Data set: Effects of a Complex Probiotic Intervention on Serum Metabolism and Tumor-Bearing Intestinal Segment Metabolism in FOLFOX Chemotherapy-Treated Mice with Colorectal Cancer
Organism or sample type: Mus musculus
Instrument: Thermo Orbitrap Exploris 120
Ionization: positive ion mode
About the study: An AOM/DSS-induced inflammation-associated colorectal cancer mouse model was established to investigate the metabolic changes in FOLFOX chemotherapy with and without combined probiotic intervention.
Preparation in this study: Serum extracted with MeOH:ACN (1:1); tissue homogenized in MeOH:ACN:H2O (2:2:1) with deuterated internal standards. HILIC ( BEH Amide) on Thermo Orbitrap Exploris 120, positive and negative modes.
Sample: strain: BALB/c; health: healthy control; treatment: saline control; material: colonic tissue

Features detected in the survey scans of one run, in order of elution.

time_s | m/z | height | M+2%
217 | 147.114 | 7.1e5 | -
217 | 171.113 | 3.5e5 | -
217 | 389.214 | 3.4e5 | -
217 | 196.097 | 2.9e5 | -
217 | 186.149 | 2.4e5 | -
217 | 330.189 | 2.3e5 | -
217 | 226.107 | 2.0e5 | -
217 | 164.930 | 2.0e5 | -
218 | 171.088 | 9.8e5 | -
218 | 171.149 | 7.5e5 | -
218 | 172.133 | 6.4e5 | -
218 | 274.187 | 4.3e5 | -
218 | 259.140 | 4.0e5 | -
218 | 157.083 | 3.9e5 | -
218 | 260.027 | 3.8e5 | -
218 | 228.997 | 3.4e5 | -
218 | 238.045 | 3.1e5 | -
218 | 216.063 | 2.7e5 | -
218 | 179.117 | 2.4e5 | -
218 | 310.176 | 2.2e5 | -
218 | 246.181 | 2.1e5 | -
218 | 190.119 | 2.1e5 | -
219 | 72.081 | 1.8e6 | -
219 | 144.982 | 8.5e5 | -
219 | 174.149 | 8.1e5 | -
219 | 140.002 | 4.4e5 | -
219 | 146.980 | 4.1e5 | -
219 | 188.128 | 2.7e5 | -
219 | 106.086 | 2.0e5 | -
219 | 173.092 | 2.0e5 | -
219 | 184.037 | 1.6e6 | -
219 | 166.026 | 9.2e5 | -
219 | 150.112 | 6.7e5 | -
219 | 184.133 | 5.2e5 | -
221 | 161.130 | 2.3e6 | -
221 | 526.698 | 1.7e6 | -
221 | 783.299 | 2.0e6 | -
221 | 86.096 | 1.7e6 | -
221 | 240.100 | 1.7e6 | -
221 | 98.986 | 1.6e6 | -
221 | 98.983 | 1.3e6 | -
221 | 277.084 | 1.1e6 | -
221 | 86.098 | 9.9e5 | -
221 | 71.074 | 7.8e5 | -
221 | 181.028 | 5.2e5 | -
222 | 758.300 | 1.8e6 | -
222 | 88.367 | 8.5e5 | -
223 | 522.202 | 3.3e6 | -
223 | 545.181 | 2.1e6 | -
223 | 71.073 | 1.9e6 | -
223 | 124.998 | 1.9e6 | -
223 | 649.733 | 1.2e6 | -
223 | 521.180 | 6.9e5 | -
223 | 225.100 | 1.7e6 | -
223 | 266.076 | 1.2e6 | -
223 | 167.010 | 8.7e5 | -
223 | 166.064 | 8.0e5 | -
224 | 710.203 | 2.9e6 | -
224 | 244.094 | 2.3e6 | -
224 | 404.130 | 1.8e6 | -
224 | 925.259 | 1.7e6 | -
224 | 688.222 | 1.6e6 | -
224 | 227.081 | 1.2e6 | -
225 | 480.155 | 3.0e6 | -
225 | 176.103 | 2.1e6 | -
225 | 439.105 | 1.4e6 | -
225 | 441.139 | 1.2e6 | -
225 | 254.019 | 3.2e6 | -
225 | 690.138 | 3.2e6 | -
225 | 136.064 | 3.1e6 | -
225 | 195.003 | 2.9e6 | -
225 | 905.192 | 2.6e6 | -
225 | 102.055 | 2.0e6 | -
225 | 320.036 | 1.5e6 | -
225 | 153.071 | 1.4e6 | -
225 | 571.620 | 1.3e6 | -
225 | 89.055 | 1.3e6 | -
225 | 229.058 | 1.1e6 | -
225 | 107.065 | 8.4e5 | -
225 | 549.281 | 8.0e5 | -
225 | 585.126 | 6.2e5 | -
225 | 375.198 | 6.1e5 | -
225 | 176.992 | 5.0e5 | -
225 | 153.077 | 3.6e5 | -
225 | 223.107 | 3.4e5 | -
226 | 578.305 | 2.0e6 | -
226 | 159.076 | 1.2e6 | -
226 | 712.120 | 1.1e6 | -
226 | 215.139 | 8.0e5 | -
226 | 385.129 | 6.4e5 | -
226 | 197.032 | 6.4e5 | -
226 | 360.124 | 4.2e5 | -
226 | 491.056 | 4.1e5 | -
226 | 149.057 | 3.1e5 | -
227 | 175.071 | 2.4e6 | -
227 | 264.040 | 1.9e6 | -
227 | 192.024 | 1.5e6 | -
227 | 276.001 | 1.3e6 | -
227 | 225.207 | 1.2e6 | -
227 | 198.085 | 1.2e6 | -
